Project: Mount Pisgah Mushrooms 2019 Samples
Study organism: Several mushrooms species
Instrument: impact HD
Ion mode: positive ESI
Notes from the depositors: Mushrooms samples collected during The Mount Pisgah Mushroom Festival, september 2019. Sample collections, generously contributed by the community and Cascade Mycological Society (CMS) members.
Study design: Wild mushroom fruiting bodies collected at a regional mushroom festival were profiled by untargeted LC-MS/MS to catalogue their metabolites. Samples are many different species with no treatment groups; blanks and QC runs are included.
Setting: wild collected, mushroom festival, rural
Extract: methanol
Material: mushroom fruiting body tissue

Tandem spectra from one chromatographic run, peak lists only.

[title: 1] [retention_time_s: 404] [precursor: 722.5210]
#Product m/z	int
81.0396	8
95.0554	7
120.9399	21
263.2241	12
337.2657	9
439.2158	8
561.4885	39
562.4879	17
599.5029	100
600.5092	41
601.5091	8
621.4853	79
622.4893	53
623.5001	7
719.4656	43
720.4680	25
720.5093	16
722.5190	38
$$$$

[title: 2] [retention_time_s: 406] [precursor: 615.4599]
#Product m/z	int
195.0800	5
221.0958	1
277.2022	3
278.2060	2
295.2158	1
317.1974	7
318.2014	1
319.2163	6
320.2146	1
333.1942	2
334.1989	1
335.2093	29
336.2117	8
337.2231	4
597.4517	1
612.4954	2
613.4414	12
615.4590	100
$$$$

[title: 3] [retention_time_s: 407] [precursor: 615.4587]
#Product m/z	int
144.0788	1
179.1226	1
195.0808	2
221.0980	3
277.2024	2
295.2166	2
317.1966	7
318.2017	2
319.2125	8
333.1945	3
335.2086	43
336.2130	8
337.2240	4
612.4337	1
612.4920	1
613.3425	1
613.4430	10
615.4586	100
$$$$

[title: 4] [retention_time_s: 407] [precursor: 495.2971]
#Product m/z	int
109.0772	1
154.9869	1
209.0610	1
260.1118	1
263.2226	1
337.2662	1
363.1964	1
375.1122	1
406.3050	1
435.3115	1
463.2780	5
464.2827	3
474.3277	1
476.3482	2
492.3425	12
493.2214	1
493.3457	6
495.2957	100
$$$$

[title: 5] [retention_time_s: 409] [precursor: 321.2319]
#Product m/z	int
81.0402	4
95.0563	3
105.0430	3
107.0583	3
109.0370	10
121.0745	3
123.0545	46
124.0564	4
133.0777	3
135.0570	7
149.0731	2
179.1230	100
180.1266	11
205.1391	3
265.1655	33
266.1708	3
303.2219	3
321.2307	26
$$$$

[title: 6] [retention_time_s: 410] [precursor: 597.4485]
#Product m/z	int
301.2016	30
302.2052	7
319.2130	100
320.2168	20
$$$$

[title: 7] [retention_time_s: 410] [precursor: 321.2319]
#Product m/z	int
95.0570	6
109.0375	10
109.0727	4
121.0755	3
123.0547	65
124.0583	5
135.0561	11
137.0722	4
149.0720	3
179.1227	100
180.1267	9
193.1393	4
247.1556	4
265.1655	53
266.1709	6
279.1821	3
303.2197	4
321.2313	48
$$$$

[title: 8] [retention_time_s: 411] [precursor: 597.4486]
#Product m/z	int
301.2016	31
302.2057	7
319.2133	100
320.2166	21
321.2206	2
$$$$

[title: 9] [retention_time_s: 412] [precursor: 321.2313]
#Product m/z	int
81.0392	3
93.0416	2
95.0569	5
107.0583	3
109.0372	9
119.0601	3
123.0548	52
124.0591	5
135.0557	8
137.0708	5
149.0741	2
179.1226	100
180.1262	11
193.1401	3
265.1653	32
266.1687	4
303.2193	4
321.2313	34
$$$$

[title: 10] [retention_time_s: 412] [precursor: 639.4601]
#Product m/z	int
279.2182	8
280.2223	2
301.2021	19
302.2035	4
317.1951	3
319.2133	100
320.2166	20
321.2298	16
343.2145	39
344.2178	8
$$$$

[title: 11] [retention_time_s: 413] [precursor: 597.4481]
#Product m/z	int
301.2010	25
302.2052	5
317.1974	20
318.2005	4
319.2130	100
320.2161	23
321.2222	3
597.4490	5
$$$$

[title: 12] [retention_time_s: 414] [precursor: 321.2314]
#Product m/z	int
95.0580	3
105.0423	2
109.0370	7
123.0546	27
124.0583	3
135.0552	3
179.1230	100
180.1261	9
193.1395	3
265.1653	11
266.1678	2
303.2196	2
321.2310	24
$$$$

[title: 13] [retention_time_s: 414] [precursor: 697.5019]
#Product m/z	int
258.2271	14
259.2285	16
262.2397	41
276.2549	100
277.2581	18
319.2132	17
347.2469	15
369.2308	97
370.2346	24
379.2769	17
401.2598	62
402.2626	17
516.4747	30
518.4893	13
597.4842	24
599.5005	26
695.4824	25
697.5021	24
$$$$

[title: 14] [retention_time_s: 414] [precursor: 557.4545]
#Product m/z	int
95.0568	7
105.0419	9
107.0572	9
119.0583	9
145.0776	10
147.0934	9
163.1262	6
177.1441	7
189.1448	6
201.1462	6
245.2086	9
277.2029	7
317.2354	7
345.2651	7
373.3008	6
459.3451	6
555.4389	7
557.4548	100
$$$$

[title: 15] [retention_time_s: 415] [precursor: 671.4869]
#Product m/z	int
319.2134	2
321.2311	1
335.2090	11
336.2138	2
337.2629	2
341.1993	1
349.2264	1
375.2418	1
391.2383	4
392.2406	1
531.3621	1
532.3658	1
557.3812	1
668.4565	1
669.4691	2
671.4871	100
$$$$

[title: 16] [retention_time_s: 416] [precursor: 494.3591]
#Product m/z	int
216.0844	5
217.0894	1
246.0972	2
260.1136	4
274.1304	3
356.2137	1
368.2129	2
369.2200	3
370.2287	6
371.2327	2
406.2676	1
410.2618	3
424.2787	11
425.2829	4
476.3474	7
477.3522	3
492.3439	1
494.3588	100
$$$$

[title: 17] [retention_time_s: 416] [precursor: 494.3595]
#Product m/z	int
216.0847	6
217.0884	1
246.0976	2
260.1138	4
274.1297	4
288.1473	1
330.1948	1
368.2140	2
369.2215	3
370.2291	7
371.2332	2
406.2691	1
410.2617	2
424.2782	12
425.2816	4
476.3484	7
477.3520	3
494.3592	100
$$$$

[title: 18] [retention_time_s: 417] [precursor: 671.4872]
#Product m/z	int
319.2148	1
321.2317	1
335.2091	10
336.2127	2
337.2260	1
337.2644	1
349.2249	2
391.2387	4
392.2429	1
531.3617	1
557.3788	1
561.4868	1
571.3953	1
668.4655	1
669.4692	1
671.4868	100
$$$$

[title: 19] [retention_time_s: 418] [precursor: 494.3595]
#Product m/z	int
216.0848	7
217.0885	1
242.1028	1
246.0971	2
260.1134	4
274.1309	4
288.1469	1
368.2138	2
369.2211	4
370.2288	6
371.2326	2
406.2686	1
410.2632	3
424.2784	13
425.2819	4
476.3487	8
477.3519	4
494.3594	100
$$$$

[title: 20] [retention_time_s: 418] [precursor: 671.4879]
#Product m/z	int
319.2153	1
321.2304	1
335.2102	9
336.2143	2
337.2643	2
349.2254	1
375.2439	1
391.2383	4
392.2423	1
531.3617	1
532.3631	1
557.3768	1
561.4879	1
571.3959	1
669.4717	3
671.4873	100
$$$$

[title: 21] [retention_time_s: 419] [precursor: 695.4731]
#Product m/z	int
105.0425	13
261.2080	11
279.2168	10
317.1978	100
318.2007	20
337.2627	16
347.2477	19
369.2320	79
370.2354	20
379.2759	18
401.2585	57
402.2626	20
541.4584	10
597.4861	89
598.4911	48
599.5002	31
600.5034	11
695.4775	42
$$$$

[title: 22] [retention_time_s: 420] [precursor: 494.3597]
#Product m/z	int
174.0709	4
216.0865	8
260.1140	6
274.1341	5
275.1388	4
282.1727	4
337.2637	5
370.2288	10
371.2333	3
406.3026	80
407.3051	15
410.2621	4
424.2799	12
425.2835	4
476.3436	9
477.3493	4
492.3439	16
494.3591	100
$$$$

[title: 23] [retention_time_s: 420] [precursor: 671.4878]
#Product m/z	int
317.1995	3
319.2161	4
321.2302	4
333.1933	9
335.2114	10
337.2614	4
343.2122	3
349.2249	26
350.2295	3
373.2273	5
389.2239	6
390.2258	3
391.2383	10
392.2460	4
561.4899	5
668.4584	3
669.4733	100
671.4852	71
$$$$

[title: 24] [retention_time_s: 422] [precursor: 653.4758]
#Product m/z	int
104.0787	1
209.0620	1
282.2666	1
303.2206	1
309.1052	1
317.1978	4
319.2110	2
320.2112	1
335.2589	1
337.2640	2
338.2639	1
356.2127	1
373.2271	3
375.2425	1
377.2331	1
650.4517	3
651.4606	9
653.4750	100
$$$$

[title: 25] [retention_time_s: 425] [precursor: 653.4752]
#Product m/z	int
221.0616	1
279.2276	1
301.2015	1
317.1966	12
318.2038	1
331.2117	1
333.2324	1
337.2663	2
357.2351	1
359.2484	1
373.2252	4
374.2303	1
492.3824	1
650.4537	1
650.4961	1
651.3832	1
651.4582	28
653.4753	100
$$$$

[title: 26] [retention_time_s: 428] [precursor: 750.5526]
#Product m/z	int
496.3217	1
750.5519	100
$$$$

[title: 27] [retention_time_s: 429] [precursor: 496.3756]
#Product m/z	int
147.0931	10
154.9867	11
216.0812	11
253.0267	58
254.0324	12
263.2210	11
274.1330	8
309.0937	100
310.0985	11
365.1572	99
366.1653	20
383.1725	10
421.2237	22
422.2247	9
424.2780	8
493.3461	19
494.3588	38
496.3763	72
$$$$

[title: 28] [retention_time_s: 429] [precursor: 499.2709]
#Product m/z	int
109.0747	3
111.0510	2
132.0764	3
253.0321	4
253.0910	4
307.1432	2
310.0973	3
311.0906	4
333.2015	2
339.1659	3
367.1656	3
391.2237	3
408.3187	5
496.3758	8
497.2787	9
497.3268	4
497.3776	12
499.2720	100
$$$$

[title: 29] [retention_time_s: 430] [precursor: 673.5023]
#Product m/z	int
95.0560	1
135.0917	1
319.2089	2
321.2309	2
333.1939	1
335.2104	5
375.2452	2
377.2593	2
391.2381	10
392.2435	3
561.4869	8
562.4825	2
583.4037	2
584.3965	1
670.4847	3
671.3903	1
671.4881	25
673.5034	100
$$$$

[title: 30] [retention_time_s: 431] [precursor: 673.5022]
#Product m/z	int
319.2122	1
321.2348	2
333.2323	1
335.2089	6
336.2123	1
375.2400	3
391.2384	13
392.2405	3
393.2480	1
533.3859	1
561.4871	4
562.4901	1
585.5348	1
670.4886	2
670.5550	1
671.4842	26
671.5739	1
673.5023	100
$$$$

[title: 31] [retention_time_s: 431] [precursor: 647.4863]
#Product m/z	int
109.0745	2
243.1934	1
261.2067	2
313.2610	2
335.2105	9
335.2525	3
336.2085	2
336.2546	2
337.2632	5
391.2366	6
507.3534	2
533.3734	1
597.4906	2
615.4942	2
644.5269	2
645.4650	4
645.4908	4
647.4868	100
$$$$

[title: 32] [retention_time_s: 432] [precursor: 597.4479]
#Product m/z	int
105.0423	8
122.0726	4
123.0902	2
237.0930	3
293.2009	2
311.2990	3
315.1822	50
316.1863	11
317.1980	100
318.2002	15
319.2125	69
320.2171	12
594.3767	3
594.5484	6
595.2728	3
595.3148	3
595.4305	69
597.4479	23
$$$$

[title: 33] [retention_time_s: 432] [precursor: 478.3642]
#Product m/z	int
81.0408	1
119.0582	2
135.0573	1
149.1063	1
184.0569	1
242.1049	1
244.1180	5
245.1214	1
298.1715	1
337.2648	1
354.2370	1
393.3058	1
408.3143	1
410.3333	2
460.3537	5
461.3576	2
476.3470	21
478.3638	100
$$$$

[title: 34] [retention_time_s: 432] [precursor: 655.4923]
#Product m/z	int
264.2552	1
282.2660	1
300.2784	1
301.2041	1
303.2181	1
319.2135	3
320.2175	1
335.2469	1
337.2626	1
338.2676	1
375.2428	1
638.6077	1
652.4693	1
653.4750	1
655.4918	100
$$$$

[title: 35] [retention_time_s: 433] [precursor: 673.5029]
#Product m/z	int
105.0430	1
109.0727	1
261.2073	1
333.2320	1
335.2080	10
336.2156	1
337.2627	2
339.2779	1
391.2373	5
392.2390	1
533.3818	2
561.4847	4
562.4841	1
597.4803	1
670.4961	1
670.5390	1
671.4843	10
673.5031	100
$$$$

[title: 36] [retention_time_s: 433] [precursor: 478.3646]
#Product m/z	int
69.0380	1
95.0572	2
109.0726	2
149.1116	1
159.0589	1
177.0686	1
190.0645	2
202.0668	1
214.0937	1
242.1044	2
244.1185	6
258.1362	2
336.2220	1
408.3158	2
460.3559	6
461.3529	2
476.3482	17
478.3629	100
$$$$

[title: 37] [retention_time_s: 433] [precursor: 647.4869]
#Product m/z	int
95.0566	17
109.0744	13
121.0754	10
135.0924	12
149.1100	13
163.1254	12
243.1951	19
261.2075	41
263.2224	11
335.2106	15
335.2482	52
337.2636	100
338.2670	15
597.4879	50
598.4868	16
615.4999	37
645.4731	22
647.4863	70
$$$$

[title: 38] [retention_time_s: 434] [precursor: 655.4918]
#Product m/z	int
282.2667	1
301.2013	1
303.2198	1
319.2140	3
337.2655	2
338.2666	1
375.2430	2
653.4746	1
655.4917	100
$$$$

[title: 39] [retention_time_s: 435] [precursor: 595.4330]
#Product m/z	int
105.0411	17
177.1111	9
277.2020	11
282.2760	6
310.2953	11
315.1810	75
316.1852	20
317.1981	100
318.1999	22
319.2160	18
321.2346	7
327.3274	6
592.5312	12
593.2944	9
593.3395	7
593.4459	8
593.5225	6
595.4338	76
$$$$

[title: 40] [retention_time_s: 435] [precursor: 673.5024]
#Product m/z	int
109.0751	2
123.0904	2
149.1080	2
163.1272	3
187.1301	2
243.1958	2
261.2073	3
333.2339	3
335.2095	9
335.2484	7
337.2630	9
339.2816	3
391.2366	8
392.2392	2
561.4836	6
615.5007	2
671.4835	19
673.5021	100
$$$$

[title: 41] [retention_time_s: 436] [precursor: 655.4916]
#Product m/z	int
179.1222	1
264.2550	1
282.2648	2
301.2028	2
303.2205	4
319.2136	8
320.2167	1
335.2486	1
337.2631	5
338.2656	1
359.2457	1
375.2413	6
376.2461	1
377.2556	1
638.6121	1
652.4628	1
653.4744	10
655.4911	100
$$$$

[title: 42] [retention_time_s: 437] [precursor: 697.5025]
#Product m/z	int
119.0615	3
262.2151	3
263.2211	3
337.2638	7
343.2155	38
344.2180	8
349.2272	3
377.2570	29
378.2580	5
597.4996	3
599.5010	7
600.5073	3
622.0284	3
679.4903	51
680.4966	31
681.5015	5
695.5006	4
697.5022	100
$$$$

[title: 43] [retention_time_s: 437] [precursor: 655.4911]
#Product m/z	int
264.2558	2
282.2662	4
303.2210	2
317.1971	7
373.2256	5
638.6060	3
653.4756	100
655.4904	51
$$$$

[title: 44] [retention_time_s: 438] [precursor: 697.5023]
#Product m/z	int
105.0435	5
109.0756	5
277.2042	5
282.2635	7
337.2670	6
343.2141	69
344.2194	24
349.2251	4
377.2581	100
378.2628	22
379.2668	5
597.4839	6
599.5022	8
600.5120	5
679.4987	17
680.4958	7
695.4799	7
697.5040	48
$$$$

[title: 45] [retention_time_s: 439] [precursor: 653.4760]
#Product m/z	int
264.2550	1
282.2671	2
317.1978	10
318.2008	2
319.2070	1
333.2294	1
335.2491	1
337.2631	2
343.2139	1
373.2261	6
374.2294	1
375.2423	1
377.2557	1
638.6110	1
653.4760	100
$$$$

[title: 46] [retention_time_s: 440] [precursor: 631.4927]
#Product m/z	int
135.0907	12
151.0894	21
163.0902	10
179.1222	27
209.0994	11
249.1309	21
277.2037	41
278.2032	12
337.2640	35
338.2647	11
349.2254	63
350.2280	12
351.2433	37
613.4821	23
614.4839	12
628.4763	22
629.4746	100
631.4882	20
$$$$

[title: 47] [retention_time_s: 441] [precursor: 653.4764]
#Product m/z	int
264.2547	2
265.2365	1
282.2657	5
300.2771	2
317.1980	20
318.2010	4
319.2101	2
333.2299	5
334.2313	1
335.2474	1
337.2640	2
343.2143	2
357.2295	1
373.2277	9
374.2321	3
375.2404	1
638.6077	3
653.4764	100
$$$$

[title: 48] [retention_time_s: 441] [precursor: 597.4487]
#Product m/z	int
105.0468	1
123.0139	1
133.0755	1
237.0948	2
251.1134	2
282.2635	4
299.2912	3
303.2175	3
310.2969	2
317.1973	62
318.2001	11
319.2122	6
321.2300	4
497.3549	2
594.5478	3
595.5400	1
597.4482	100
$$$$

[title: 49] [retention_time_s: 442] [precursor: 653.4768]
#Product m/z	int
264.2536	1
265.2377	1
282.2662	3
300.2790	1
310.2991	1
317.1977	12
318.2013	3
319.2109	2
333.2299	4
334.2328	1
335.2490	1
337.2624	1
343.2146	2
357.2313	2
373.2271	4
374.2303	1
638.6059	1
653.4759	100
$$$$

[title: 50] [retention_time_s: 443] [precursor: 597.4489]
#Product m/z	int
99.0511	4
122.0690	5
281.2818	4
282.2685	6
283.2710	4
299.2997	5
310.2924	4
311.3004	5
315.1772	5
317.1982	66
318.2007	17
319.2126	5
321.2299	9
497.3593	6
594.5433	5
595.3634	6
595.5526	6
597.4481	100
$$$$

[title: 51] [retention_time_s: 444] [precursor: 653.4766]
#Product m/z	int
264.2560	1
282.2668	4
300.2784	1
310.2971	1
317.1978	28
318.2017	5
319.2123	6
320.2184	1
333.2298	4
335.2488	3
336.2544	1
337.2653	3
343.2148	2
357.2323	4
373.2282	7
374.2272	3
638.6109	1
653.4755	100
$$$$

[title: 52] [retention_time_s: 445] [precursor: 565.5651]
#Product m/z	int
281.2826	18
282.2667	91
283.2690	16
299.2939	30
300.2974	4
309.3147	20
310.2998	100
311.3026	24
312.3109	3
327.3265	21
328.3299	5
563.3705	2
565.5685	8
$$$$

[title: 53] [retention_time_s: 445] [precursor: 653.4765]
#Product m/z	int
264.2544	6
282.2677	13
299.2913	6
300.2770	6
310.2982	7
317.1982	24
319.2121	16
333.2304	51
334.2327	14
335.2492	27
337.2640	8
341.1964	6
343.2159	31
344.2192	8
357.2295	17
373.2276	13
565.5628	6
653.4762	100
$$$$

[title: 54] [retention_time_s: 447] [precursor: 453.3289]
#Product m/z	int
91.0254	3
132.0756	3
161.1109	3
179.0504	3
187.0168	100
188.0210	13
205.0285	7
209.0598	5
223.0742	4
277.1292	2
283.0976	2
283.2501	2
389.1938	2
450.2971	3
451.2292	6
451.2640	6
451.3036	2
453.3280	13
$$$$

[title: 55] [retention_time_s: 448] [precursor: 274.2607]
#Product m/z	int
88.0449	3
91.0246	3
106.0585	10
148.0624	4
191.0650	4
205.0806	5
230.1234	4
230.2321	5
254.2359	5
256.2493	19
257.2523	4
272.1649	3
272.1923	4
274.2606	100
$$$$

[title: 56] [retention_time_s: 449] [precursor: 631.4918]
#Product m/z	int
122.0722	1
123.0141	1
195.0776	1
209.1028	1
223.0498	1
317.1928	1
319.2153	4
335.2105	2
349.2260	2
356.0624	1
375.2419	3
557.5050	1
571.5023	2
628.4556	1
629.3068	1
629.4747	6
629.5382	2
631.4911	100
$$$$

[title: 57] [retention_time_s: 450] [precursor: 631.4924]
#Product m/z	int
164.9105	1
195.0778	1
255.1148	1
282.2681	1
295.1470	1
313.2616	2
314.2638	1
317.1985	1
319.2146	5
320.2167	1
349.2317	1
355.2134	1
375.2417	2
628.4231	1
628.4637	1
629.3939	1
629.4749	9
631.4913	100
$$$$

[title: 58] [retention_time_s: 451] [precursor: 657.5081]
#Product m/z	int
319.2134	13
320.2190	2
335.2479	2
337.2672	2
341.1995	2
342.2029	3
374.2289	3
375.2430	7
654.4794	2
655.4922	73
657.5079	100
$$$$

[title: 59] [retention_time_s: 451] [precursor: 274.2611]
#Product m/z	int
70.0316	3
88.0473	6
106.0591	6
155.0569	4
218.0925	4
230.2324	8
254.2356	3
256.2507	10
274.2607	100
$$$$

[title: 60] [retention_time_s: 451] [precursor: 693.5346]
#Product m/z	int
115.0854	30
120.9391	10
173.1337	60
175.1122	18
231.1789	25
289.2247	11
313.2636	10
335.2471	17
339.2794	11
351.2430	15
575.5031	100
576.5044	55
597.4852	51
598.4883	19
599.4996	10
690.5392	13
691.4575	11
691.5026	9
$$$$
